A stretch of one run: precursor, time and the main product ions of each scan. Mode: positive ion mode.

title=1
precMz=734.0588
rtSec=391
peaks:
[715.6046,5]  [186.0774,8]  [185.0760,26]  [184.0737,100]  [125.0006,5]

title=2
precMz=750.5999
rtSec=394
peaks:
[732.5237,7]  [609.5154,50]  [608.5099,5]  [510.2874,7]  [387.2793,72]  [386.2767,100]  [385.2727,56]  [366.2657,20]
[365.2632,37]  [364.2612,30]

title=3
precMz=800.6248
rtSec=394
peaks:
[768.6207,4]  [768.5826,13]  [742.5777,65]  [741.4705,5]  [186.0793,4]  [185.0772,16]  [184.0739,100]  [124.9993,5]

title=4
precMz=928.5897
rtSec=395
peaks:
[928.5917,15]  [734.5653,100]  [184.0730,14]

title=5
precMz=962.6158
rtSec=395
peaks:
[962.6190,16]  [768.5869,100]  [184.0725,12]

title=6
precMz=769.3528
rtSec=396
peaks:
[760.5836,49]  [185.0757,9]  [184.0734,100]  [125.0011,5]

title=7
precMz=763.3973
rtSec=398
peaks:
[761.5974,3]  [186.0782,17]  [185.0758,35]  [184.0735,100]  [124.9997,6]

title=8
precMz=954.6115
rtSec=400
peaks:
[954.6093,18]  [760.5828,100]  [184.0733,13]

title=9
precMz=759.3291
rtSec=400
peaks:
[185.0778,15]  [184.0736,100]  [124.9997,4]

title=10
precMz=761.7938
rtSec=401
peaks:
[759.1752,16]  [497.3418,3]  [185.0753,37]  [184.9672,3]  [184.8555,8]  [184.0733,100]  [125.0002,10]  [86.0985,4]

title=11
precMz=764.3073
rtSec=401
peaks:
[762.5799,4]  [761.5860,59]  [579.5336,41]  [578.5140,7]  [497.3363,7]  [186.0775,17]  [185.0763,54]  [184.0733,100]
[166.0620,5]  [125.0012,18]

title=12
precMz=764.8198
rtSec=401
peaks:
[579.5345,100]  [186.0773,11]  [185.0766,10]  [184.0732,23]

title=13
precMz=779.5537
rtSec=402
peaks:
[779.5612,100]  [739.4337,8]  [720.5288,21]  [638.5438,20]  [637.5375,7]  [636.5566,5]  [596.5295,17]  [504.3434,26]
[478.3246,11]  [385.2804,5]

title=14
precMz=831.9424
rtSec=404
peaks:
[811.5993,25]  [810.6037,28]  [786.6016,5]  [773.6002,5]  [772.5509,5]  [724.4803,11]  [508.3691,4]  [186.0729,5]
[185.0762,6]  [184.0728,100]

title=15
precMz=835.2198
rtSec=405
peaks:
[184.0738,100]  [125.0003,6]

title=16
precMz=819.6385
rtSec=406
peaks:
[811.6072,47]  [810.5989,49]  [786.5991,31]  [761.5858,6]  [504.3339,3]  [185.0764,8]  [184.0738,100]  [125.0006,9]

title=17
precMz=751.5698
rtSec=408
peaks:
[610.5286,53]  [609.5179,15]  [485.2827,10]  [391.2802,51]  [390.2723,68]  [364.2635,7]  [362.2765,100]  [361.2735,93]
[305.2864,7]  [269.2254,8]

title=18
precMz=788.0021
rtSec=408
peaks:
[785.0985,5]  [185.0764,23]  [184.0739,100]  [125.0006,7]

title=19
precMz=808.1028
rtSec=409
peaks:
[789.6057,30]  [789.5819,8]  [787.6677,13]  [787.6021,59]  [786.6416,4]  [786.5942,45]  [625.5337,4]  [186.0753,35]
[185.0761,41]  [184.0725,100]

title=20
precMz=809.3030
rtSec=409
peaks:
[789.6037,10]  [787.6204,13]  [750.5162,8]  [749.5106,20]  [626.5284,11]  [625.5257,10]  [625.4979,11]  [603.5480,4]
[185.0780,5]  [184.0736,100]

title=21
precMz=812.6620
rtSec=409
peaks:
[810.0245,9]  [186.0775,15]  [185.0765,37]  [184.0739,100]  [125.0004,5]

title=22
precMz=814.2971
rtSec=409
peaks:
[812.6069,40]  [811.0203,6]  [527.3275,4]  [186.0779,19]  [185.0762,53]  [184.0737,100]  [125.0017,4]  [86.0958,4]

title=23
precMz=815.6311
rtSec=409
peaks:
[810.5968,14]  [759.5759,22]  [674.5428,10]  [463.3213,4]  [188.0809,9]  [187.0802,17]  [186.0762,54]  [185.0762,47]
[184.0729,100]  [127.0027,5]

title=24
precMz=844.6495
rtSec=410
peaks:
[786.5959,100]  [184.0742,27]

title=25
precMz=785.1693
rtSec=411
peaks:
[185.0753,7]  [184.0728,100]  [125.0017,4]

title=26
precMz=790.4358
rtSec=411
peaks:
[787.6036,4]  [786.5984,4]  [605.5488,22]  [187.0804,10]  [186.0775,40]  [185.0765,46]  [184.0734,100]  [125.0002,4]

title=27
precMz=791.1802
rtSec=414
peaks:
[786.6232,8]  [651.5511,12]  [605.5602,10]  [605.5422,3]  [187.0813,3]  [186.0767,6]  [185.0955,3]  [185.0764,20]
[184.0735,100]  [124.9975,6]

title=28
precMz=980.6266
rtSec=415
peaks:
[980.6304,21]  [786.5992,100]  [184.0734,10]

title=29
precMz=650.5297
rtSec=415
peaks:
[650.5230,42]  [633.5185,18]  [615.5006,100]  [339.3164,11]  [339.2905,61]  [337.2768,5]  [161.1366,7]

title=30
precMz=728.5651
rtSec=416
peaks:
[587.5746,37]  [587.5463,100]  [587.5220,26]  [365.2829,9]  [365.2609,10]  [364.2879,36]  [339.2812,9]  [337.2742,9]
[205.2013,7]  [184.0720,37]

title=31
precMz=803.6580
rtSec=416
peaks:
[803.6609,100]  [801.1571,1]  [796.5869,1]  [785.6651,4]  [745.6230,1]  [745.5955,12]  [744.5930,2]  [437.3224,1]
[185.0759,2]  [184.0734,34]

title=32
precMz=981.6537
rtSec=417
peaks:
[787.6025,100]  [786.6016,15]  [184.0733,10]

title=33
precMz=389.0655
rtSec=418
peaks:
[389.0659,6]  [371.0521,12]  [195.0358,100]  [116.9683,33]

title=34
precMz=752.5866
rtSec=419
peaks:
[734.5532,12]  [611.5406,100]  [486.3023,3]  [390.2777,36]  [389.3151,5]  [364.2665,4]  [363.2881,55]  [362.2760,5]

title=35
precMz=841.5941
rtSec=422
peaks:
[841.5893,100]  [782.5615,3]  [782.5326,9]  [782.5032,15]  [658.5033,3]  [656.5704,24]  [187.0782,4]  [185.0784,7]
[184.0735,31]  [124.9965,6]

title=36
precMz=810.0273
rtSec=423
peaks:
[184.0727,100]  [125.0015,3]

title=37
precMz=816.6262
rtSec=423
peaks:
[814.0179,16]  [813.6143,46]  [758.5676,8]  [757.5095,100]  [633.5177,21]  [631.5548,5]  [611.5776,5]  [186.0790,15]
[185.0766,34]  [184.0736,94]

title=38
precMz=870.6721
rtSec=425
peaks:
[870.6647,27]  [812.6137,100]  [184.0728,14]

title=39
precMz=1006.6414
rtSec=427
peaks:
[1006.6477,23]  [812.6143,100]  [810.0494,3]  [184.0731,12]

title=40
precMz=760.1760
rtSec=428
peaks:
[741.6301,5]  [184.0730,100]  [125.0000,5]

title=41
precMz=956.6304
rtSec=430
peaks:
[956.6257,25]  [762.5959,100]  [184.0733,11]

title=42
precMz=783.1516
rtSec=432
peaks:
[184.0712,100]

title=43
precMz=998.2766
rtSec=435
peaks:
[963.2401,12]  [811.6588,21]  [793.6457,15]  [445.1266,16]  [429.0856,19]  [371.1011,20]  [355.0670,26]  [341.0174,14]
[184.0733,100]  [125.0007,13]

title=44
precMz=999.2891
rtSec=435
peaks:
[999.2877,100]  [429.0945,7]  [372.1016,16]  [371.1018,28]  [356.0722,20]  [355.0710,21]  [342.0172,8]  [341.0177,6]
[281.0518,14]  [266.9976,6]

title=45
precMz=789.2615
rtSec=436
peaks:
[185.0771,3]  [184.0732,100]  [125.0008,5]

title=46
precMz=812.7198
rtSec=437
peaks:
[810.0914,9]  [794.6598,12]  [185.0762,32]  [184.0738,100]  [125.0005,6]

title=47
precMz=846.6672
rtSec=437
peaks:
[788.6147,100]  [184.0730,45]

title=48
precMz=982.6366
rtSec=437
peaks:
[982.6425,21]  [788.6141,100]  [184.0729,13]

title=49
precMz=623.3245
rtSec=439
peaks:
[623.3309,100]  [605.3039,8]  [485.2690,11]  [361.0968,7]  [353.1963,29]  [335.1739,13]  [271.2017,5]  [259.0744,11]
[215.1412,21]  [215.0885,8]

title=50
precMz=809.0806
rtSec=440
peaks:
[785.6465,9]  [767.5973,4]  [749.5800,17]  [749.5513,21]  [748.5552,5]  [625.5729,12]  [625.5564,12]  [184.8480,4]
[184.0729,100]  [125.0004,10]

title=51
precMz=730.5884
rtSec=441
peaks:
[589.5521,100]  [462.2841,3]  [394.2956,9]  [393.3136,4]  [393.2914,6]  [339.2817,15]  [338.2772,22]  [337.2729,23]

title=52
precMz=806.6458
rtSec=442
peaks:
[626.5878,8]  [626.5714,5]  [623.5041,6]  [262.2481,4]  [185.0802,7]  [184.0741,100]  [125.0016,3]

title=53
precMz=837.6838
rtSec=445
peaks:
[837.6777,100]  [834.9991,1]  [819.6766,1]  [778.5435,20]  [654.5464,8]  [632.5646,2]  [184.0728,36]

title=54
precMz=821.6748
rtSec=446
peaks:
[819.0452,4]  [762.5742,100]  [638.5829,55]

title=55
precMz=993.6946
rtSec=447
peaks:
[993.6931,28]  [799.6650,100]  [184.0727,14]

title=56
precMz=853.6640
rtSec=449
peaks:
[853.6712,100]  [850.9989,2]  [850.9514,1]  [795.6170,1]  [794.5942,11]  [793.5289,1]  [736.5652,1]  [670.6093,12]
[508.4066,1]  [184.0737,5]

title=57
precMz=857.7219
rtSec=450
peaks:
[799.6651,100]  [184.0730,25]

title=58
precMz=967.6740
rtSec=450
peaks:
[967.6757,23]  [773.6440,100]  [772.6333,4]  [184.0732,12]

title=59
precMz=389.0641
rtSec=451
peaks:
[389.0645,7]  [371.0551,20]  [195.0361,100]  [134.9790,5]  [116.9690,39]

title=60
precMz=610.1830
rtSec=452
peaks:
[610.1832,100]  [577.1251,3]  [575.5040,2]  [415.0324,4]  [400.9844,8]  [355.0695,50]  [281.0500,11]  [266.9991,12]
[221.0844,11]  [147.0656,3]

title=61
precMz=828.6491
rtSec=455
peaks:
[828.6542,100]  [821.6572,2]  [799.1124,2]  [787.3824,1]  [770.5932,1]  [666.6304,1]  [645.4881,2]  [186.0778,2]
[185.0753,2]  [184.0730,17]

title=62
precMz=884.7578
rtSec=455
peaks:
[884.7552,100]  [854.6221,2]  [826.6614,5]  [825.6558,2]  [824.6016,1]  [824.5449,1]  [813.6896,2]  [198.0878,3]
[184.0736,2]  [86.0988,5]

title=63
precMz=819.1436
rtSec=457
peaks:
[819.1503,83]  [607.3914,17]  [607.3683,9]  [599.5871,6]  [551.3337,46]  [495.2672,100]  [439.1988,13]  [187.0803,7]
[185.0753,7]  [184.0729,16]

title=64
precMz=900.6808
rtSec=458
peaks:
[900.6799,100]  [882.6022,2]  [870.6179,1]  [602.3562,2]  [543.2882,2]  [238.0891,2]  [237.0844,3]  [198.0905,2]
[185.0830,1]  [184.0730,19]

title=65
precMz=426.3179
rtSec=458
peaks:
[426.3194,100]  [417.3138,26]  [404.3200,5]  [264.2671,20]  [222.0180,9]  [162.9471,36]

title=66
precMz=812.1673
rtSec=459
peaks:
[812.1638,56]  [809.6255,10]  [787.6729,18]  [782.6241,6]  [752.5867,8]  [653.5859,4]  [628.6107,4]  [626.5884,4]
[184.0746,100]  [125.0003,5]

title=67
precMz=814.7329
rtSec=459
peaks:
[812.1035,11]  [796.6744,13]  [185.0760,33]  [184.0736,100]  [125.0005,5]

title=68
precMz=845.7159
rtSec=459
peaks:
[845.7149,23]  [814.6993,5]  [796.6769,8]  [787.6667,100]  [786.5450,3]  [185.0755,16]  [184.0731,74]  [124.9998,6]

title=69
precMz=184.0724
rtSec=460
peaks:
[184.0754,100]  [166.0638,13]  [124.9984,59]  [98.9909,16]  [86.0997,27]  [82.9985,11]  [80.9779,5]  [60.0828,10]

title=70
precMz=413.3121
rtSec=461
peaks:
[413.3134,96]  [404.3088,7]  [293.0011,100]  [232.9819,59]  [222.0233,19]  [162.9434,35]  [148.8888,32]  [146.8733,12]

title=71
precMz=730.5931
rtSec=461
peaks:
[712.5591,4]  [589.5493,25]  [462.2951,4]  [392.2911,41]  [339.2884,100]  [307.3012,5]

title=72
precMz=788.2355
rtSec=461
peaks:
[785.1718,4]  [769.6581,8]  [184.0731,100]  [124.9991,6]

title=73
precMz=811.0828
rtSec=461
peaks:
[751.5858,100]  [751.5609,24]  [750.5696,15]  [630.5964,8]  [627.5798,85]  [626.5708,8]  [184.0727,11]  [124.9992,4]

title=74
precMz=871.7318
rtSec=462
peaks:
[871.7253,8]  [813.6799,100]  [812.5577,4]  [184.0735,20]

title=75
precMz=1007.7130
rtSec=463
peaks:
[1007.7121,20]  [813.6808,100]  [184.0737,12]

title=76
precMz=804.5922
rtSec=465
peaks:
[804.5833,100]  [761.5436,1]  [745.4763,5]  [663.5722,4]  [621.4835,4]  [420.3240,10]  [385.2737,20]  [335.3308,1]
[322.3481,1]  [184.0735,4]

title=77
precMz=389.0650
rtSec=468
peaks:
[389.0628,6]  [371.0533,15]  [195.0357,100]  [134.9797,5]  [116.9684,35]

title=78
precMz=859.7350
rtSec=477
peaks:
[859.7279,44]  [801.6837,100]  [184.0741,39]

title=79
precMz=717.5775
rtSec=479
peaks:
[717.5809,100]  [715.3108,9]  [657.4532,3]  [617.5563,2]  [617.5040,16]  [420.3163,7]  [411.3222,5]  [339.2879,5]
[313.2718,8]  [162.9453,2]

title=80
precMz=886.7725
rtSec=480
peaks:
[886.7717,100]  [883.9464,1]  [852.7031,1]  [828.7046,1]  [827.5973,12]  [815.7265,2]  [815.6866,3]  [703.5929,3]
[198.0882,2]  [86.0994,6]

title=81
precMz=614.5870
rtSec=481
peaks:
[597.5371,3]  [579.5228,100]  [578.5335,4]  [577.5177,4]  [341.2954,9]  [340.2947,9]  [315.2773,6]  [314.2788,11]
[313.2732,6]

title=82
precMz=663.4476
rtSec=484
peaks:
[663.4575,100]  [646.5508,10]  [628.5318,3]  [607.3948,32]  [551.3297,24]  [495.2661,32]  [439.2040,8]  [342.3094,11]
[341.3074,8]  [119.0873,2]

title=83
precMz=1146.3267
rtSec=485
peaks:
[1146.3302,100]  [1111.2992,11]  [1111.2719,2]  [519.1504,5]  [503.1115,3]  [445.1291,9]  [429.0839,9]  [371.0997,11]
[355.0693,11]  [281.0503,3]

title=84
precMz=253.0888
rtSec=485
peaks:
[253.0905,7]  [195.0361,100]  [152.9908,4]  [134.9794,6]  [116.9687,66]  [114.9537,3]  [59.0644,35]

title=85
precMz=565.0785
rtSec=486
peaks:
[565.0818,9]  [371.0546,100]  [329.0059,13]  [310.9969,6]  [195.0361,25]  [116.9695,3]

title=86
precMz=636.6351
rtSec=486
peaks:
[618.6631,8]  [618.6208,100]  [600.6135,26]  [282.2802,10]  [264.2702,34]  [252.2695,8]  [59.0644,5]

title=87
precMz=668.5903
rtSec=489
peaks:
[668.5898,100]  [650.6442,81]  [632.6168,3]  [300.2889,5]  [282.2762,4]  [264.2854,7]

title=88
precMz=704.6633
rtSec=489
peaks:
[704.6711,100]  [185.0778,5]  [184.0737,57]  [59.0701,4]  [59.0634,11]

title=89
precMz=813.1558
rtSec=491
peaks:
[632.6342,79]  [184.0843,86]  [184.0757,100]  [184.0697,21]

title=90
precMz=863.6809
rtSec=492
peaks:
[863.6931,100]  [860.9503,1]  [834.6603,2]  [804.6672,3]  [804.6222,22]  [781.5629,1]  [778.6108,3]  [680.6277,16]
[654.6099,2]  [184.0720,4]

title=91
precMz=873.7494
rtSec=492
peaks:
[873.7501,10]  [815.6970,100]  [184.0738,18]

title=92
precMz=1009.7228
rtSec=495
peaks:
[1009.7260,27]  [815.6969,100]  [184.0733,13]

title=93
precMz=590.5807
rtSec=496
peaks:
[590.5848,100]  [572.5764,8]  [560.5721,3]  [268.2628,2]  [264.2672,5]  [254.2487,4]  [250.2532,16]  [238.2516,3]
[236.2370,31]  [224.2385,4]

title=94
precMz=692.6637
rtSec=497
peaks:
[692.6719,100]  [674.6555,16]  [640.3483,7]  [250.2530,4]  [59.0678,14]

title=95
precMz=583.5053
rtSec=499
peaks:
[583.5070,100]  [463.0816,5]  [389.0678,14]  [371.0523,25]  [279.2589,18]  [195.0372,26]  [147.1153,6]  [143.0841,1]
[135.1152,5]  [116.9702,3]

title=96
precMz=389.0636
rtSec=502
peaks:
[389.0637,5]  [371.0536,16]  [195.0361,100]  [134.9787,5]  [116.9688,34]

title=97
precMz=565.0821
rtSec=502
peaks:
[565.0822,8]  [371.0542,100]  [329.0068,12]  [310.9955,6]  [268.9491,4]  [195.0355,27]  [116.9689,4]

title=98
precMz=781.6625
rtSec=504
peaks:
[781.6707,100]  [764.6511,13]  [746.6274,4]  [722.5194,4]  [722.4836,62]  [598.4821,19]  [508.4062,33]  [467.3504,7]
[184.0799,6]  [59.0662,13]

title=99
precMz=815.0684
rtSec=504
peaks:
[815.0626,22]  [797.0521,53]  [796.7011,19]  [796.6714,12]  [634.6426,13]  [621.0410,84]  [603.0256,100]  [427.0096,50]
[324.9103,11]  [184.0708,9]

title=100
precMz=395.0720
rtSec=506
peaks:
[395.0733,60]  [201.0445,100]  [195.0372,3]  [159.0019,5]  [146.9203,6]  [141.0049,6]  [140.9881,14]  [114.9409,5]
[98.9414,5]

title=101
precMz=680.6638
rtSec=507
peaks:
[680.6652,100]  [670.6115,12]  [663.4503,5]  [662.6484,2]  [622.6157,1]  [607.3933,3]  [604.5999,3]  [551.3294,1]
[381.3425,3]  [59.0644,18]

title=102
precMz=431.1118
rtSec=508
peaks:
[431.1127,6]  [237.0825,100]  [195.0350,71]  [134.9802,5]  [116.9682,19]

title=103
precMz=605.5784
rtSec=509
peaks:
[587.5955,37]  [283.2817,12]  [282.2799,15]  [265.2713,76]  [264.2683,100]  [253.2753,11]  [252.2650,10]  [250.2527,8]
[237.2397,12]  [236.2368,17]

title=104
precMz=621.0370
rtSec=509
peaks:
[621.0368,100]  [603.0281,41]  [445.0175,14]  [427.0076,77]  [342.9175,4]  [324.9104,8]  [232.9815,15]  [146.8731,6]

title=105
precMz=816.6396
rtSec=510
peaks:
[814.1209,4]  [814.0833,6]  [798.7015,4]  [757.5182,6]  [604.6403,4]  [195.0357,83]  [185.0762,16]  [184.0730,100]
[116.9673,6]

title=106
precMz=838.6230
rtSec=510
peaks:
[838.6276,72]  [791.5562,5]  [779.6128,13]  [773.5360,3]  [761.4901,6]  [655.6219,5]  [644.5909,100]  [217.0163,11]

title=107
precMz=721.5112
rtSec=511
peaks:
[580.5297,100]  [451.2217,18]  [335.2235,61]  [124.9351,19]  [59.0727,19]  [59.0611,19]

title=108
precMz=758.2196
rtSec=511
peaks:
[758.2197,100]  [503.1058,18]  [429.0867,10]  [415.0349,7]  [355.0689,7]  [341.0170,8]  [326.9637,2]  [281.0502,17]
[221.0833,4]  [147.0656,2]

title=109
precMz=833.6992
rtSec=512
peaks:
[833.6883,100]  [816.6545,7]  [774.5700,14]  [774.5291,6]  [650.5925,6]  [650.5075,11]  [649.4997,6]  [534.4234,25]
[533.4175,7]  [184.0731,9]

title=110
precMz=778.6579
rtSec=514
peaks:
[778.6548,95]  [743.6159,100]  [731.5645,7]  [725.6437,7]  [725.6076,13]  [718.5705,7]  [713.5709,9]  [473.3277,20]
[461.2911,9]  [221.0462,22]

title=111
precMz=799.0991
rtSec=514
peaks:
[799.0983,14]  [781.0840,11]  [605.0701,33]  [587.0533,20]  [411.0461,100]  [217.0173,60]

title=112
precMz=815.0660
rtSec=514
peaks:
[815.0632,40]  [797.0536,69]  [621.0377,93]  [603.0300,100]  [500.9216,6]  [445.0174,5]  [427.0106,60]  [324.9047,5]
[232.9830,4]  [184.0733,4]

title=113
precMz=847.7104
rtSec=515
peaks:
[847.7086,100]  [829.7050,6]  [829.5546,15]  [787.6578,29]  [653.6505,45]  [653.6281,34]  [195.0384,6]  [185.0768,9]
[184.0723,20]  [59.0646,11]

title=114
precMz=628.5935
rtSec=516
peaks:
[593.5535,11]  [593.5320,19]  [445.1185,10]  [411.3528,38]  [355.0753,35]  [341.3097,100]  [223.0568,14]

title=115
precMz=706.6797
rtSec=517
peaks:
[706.6782,100]  [689.5734,6]  [671.5580,6]  [648.6362,2]  [630.6053,5]  [580.3672,2]  [339.2864,4]  [333.2778,11]
[262.2552,3]  [59.0651,12]

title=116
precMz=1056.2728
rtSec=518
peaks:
[1056.2738,100]  [519.1436,1]  [503.0968,2]  [445.1189,11]  [429.0939,5]  [371.1013,15]  [355.0694,12]  [341.0166,2]
[297.0828,3]  [281.0477,2]

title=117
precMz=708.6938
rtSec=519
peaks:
[708.6910,100]  [663.4507,8]  [59.0728,7]  [59.0638,14]

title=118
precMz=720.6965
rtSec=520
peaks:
[718.7660,16]  [579.5623,44]  [579.5355,100]  [579.5152,29]  [369.3790,17]  [354.0524,23]  [264.2576,5]  [184.0670,12]
[59.0666,36]

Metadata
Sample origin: Homo sapiens
Study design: Plasma from obese breast cancer survivors in a clinical weight loss study (low carbohydrate or low fat diet) was profiled by LC-MS, alongside rat plasma and mammary fat pad tissue from a parallel weight loss model.
Sample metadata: material: plasma; method: QTOF positive mode
Data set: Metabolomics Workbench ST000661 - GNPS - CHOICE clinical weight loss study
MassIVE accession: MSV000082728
